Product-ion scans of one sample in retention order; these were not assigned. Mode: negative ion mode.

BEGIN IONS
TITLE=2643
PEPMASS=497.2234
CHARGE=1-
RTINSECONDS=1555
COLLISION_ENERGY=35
189.0487 5
269.2995 5
309.0994 26
315.2360 11
317.1533 12
321.3068 10
341.2558 9
345.3772 9
352.9830 8
362.9772 13
363.6801 4
365.1714 21
374.8219 6
381.0095 24
382.2208 6
383.1493 10
396.2190 11
400.1370 17
409.0620 18
413.3790 8
424.9101 15
435.0631 30
451.0984 19
453.2467 41
456.0201 5
462.9974 27
479.1912 100
479.9372 7
END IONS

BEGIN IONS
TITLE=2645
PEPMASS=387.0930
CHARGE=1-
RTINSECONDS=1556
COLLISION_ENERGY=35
113.0733 10
118.9907 24
125.0801 7
130.8684 10
137.9927 6
139.9176 5
143.1015 7
153.0222 61
154.0820 27
155.0810 13
160.9813 7
197.0478 20
198.0897 15
209.0699 16
212.0611 5
225.0549 54
226.0690 50
227.0815 100
267.1338 25
268.0364 31
269.0260 13
273.1594 6
316.2433 6
326.9606 10
327.9323 7
343.0164 25
357.3469 8
370.7988 15
END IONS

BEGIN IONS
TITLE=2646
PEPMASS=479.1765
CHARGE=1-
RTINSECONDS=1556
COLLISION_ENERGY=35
143.0649 9
178.9872 26
195.0076 8
198.8619 8
278.2789 7
279.2964 7
287.3104 10
289.8092 8
298.8320 11
309.3268 7
317.2737 17
328.9643 9
343.1278 8
359.2898 10
363.2041 100
375.0655 9
387.0695 21
389.1504 8
391.2492 16
401.3927 7
405.0989 12
417.0351 8
419.2199 9
432.9501 51
435.2184 24
443.1797 14
445.1796 10
461.1761 99
END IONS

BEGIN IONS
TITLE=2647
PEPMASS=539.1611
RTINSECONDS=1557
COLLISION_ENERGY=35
331.1204 100
492.7704 35
505.2309 5
521.1230 9
END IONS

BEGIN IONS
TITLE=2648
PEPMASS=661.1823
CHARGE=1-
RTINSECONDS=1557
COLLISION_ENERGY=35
402.9666 4
411.2614 5
453.2035 9
471.2034 67
495.2360 8
513.2545 17
567.2627 8
585.2303 43
601.3202 14
611.2031 5
619.2607 13
629.2247 100
643.1660 21
END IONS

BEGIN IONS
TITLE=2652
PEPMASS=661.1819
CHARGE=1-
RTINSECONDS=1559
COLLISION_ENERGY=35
411.0955 7
435.1695 5
453.2671 7
471.1570 73
495.2084 7
513.2426 21
567.1433 15
585.2547 44
601.1274 11
619.2824 13
629.2558 100
643.2298 27
END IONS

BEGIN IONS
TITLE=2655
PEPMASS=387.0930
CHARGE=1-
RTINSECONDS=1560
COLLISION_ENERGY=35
113.0641 31
118.9209 41
122.9588 5
125.0204 5
139.9450 6
143.0591 11
153.0708 46
153.9324 15
155.1093 16
160.8376 9
180.9637 5
194.8890 7
196.9528 32
198.0436 17
199.2108 14
209.0828 23
224.9022 58
226.0800 41
227.0866 100
267.0732 18
268.0626 38
269.0215 17
327.1686 6
328.1123 16
329.2055 5
343.2126 16
345.2109 8
371.0749 26
END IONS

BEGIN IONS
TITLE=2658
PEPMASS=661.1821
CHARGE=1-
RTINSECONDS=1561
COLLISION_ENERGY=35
411.1799 6
453.2242 7
471.1425 67
472.2302 27
495.3224 6
513.1897 17
514.2291 7
567.2497 12
568.2175 7
585.1762 34
586.2059 22
601.2677 10
602.2589 5
619.1203 14
620.2889 5
629.1874 100
630.2184 50
643.1387 24
644.2673 15
END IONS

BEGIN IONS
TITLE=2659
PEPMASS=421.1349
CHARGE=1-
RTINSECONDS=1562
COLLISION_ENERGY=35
327.0223 4
333.2279 22
356.7423 8
375.1574 100
403.0528 4
END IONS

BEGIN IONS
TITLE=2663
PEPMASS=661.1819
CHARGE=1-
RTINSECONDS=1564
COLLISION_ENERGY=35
411.2380 5
453.2379 8
471.1883 74
472.2288 33
495.1797 6
513.1844 21
514.2761 11
567.2042 12
568.2383 8
585.2205 40
586.2791 22
601.2071 10
602.2095 8
619.2119 12
620.3387 8
629.2282 100
630.2072 62
643.2036 26
644.2759 12
END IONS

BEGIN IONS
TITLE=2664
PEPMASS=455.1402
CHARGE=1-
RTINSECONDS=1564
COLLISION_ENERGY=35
305.2574 5
319.1925 4
325.2972 5
333.0151 7
339.2481 100
363.2494 5
383.2329 14
393.0982 15
408.8923 23
413.2503 5
437.2148 13
END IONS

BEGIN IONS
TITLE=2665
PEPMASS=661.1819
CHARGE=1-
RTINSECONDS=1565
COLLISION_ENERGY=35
454.2536 5
455.3092 9
471.2768 24
472.1038 38
473.1508 47
496.0815 4
497.2460 6
514.2613 9
515.3650 8
568.4277 8
569.3061 11
585.2895 7
586.2910 21
587.2706 47
602.4090 5
603.2425 8
620.3441 6
621.2857 13
629.4640 13
630.1812 41
631.2628 100
644.3990 14
645.2708 31
END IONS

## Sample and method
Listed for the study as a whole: Petroselinum crispum, blank sample
Mass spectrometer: LTQ-FT (Thermo Fisher Scientific)
Run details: tissue: shoot; treatment: greenhouse grown, 15N labeled; organism: Petroselinum crispum; cultivar: Paramount
Project: LC-MS analysis of parsley
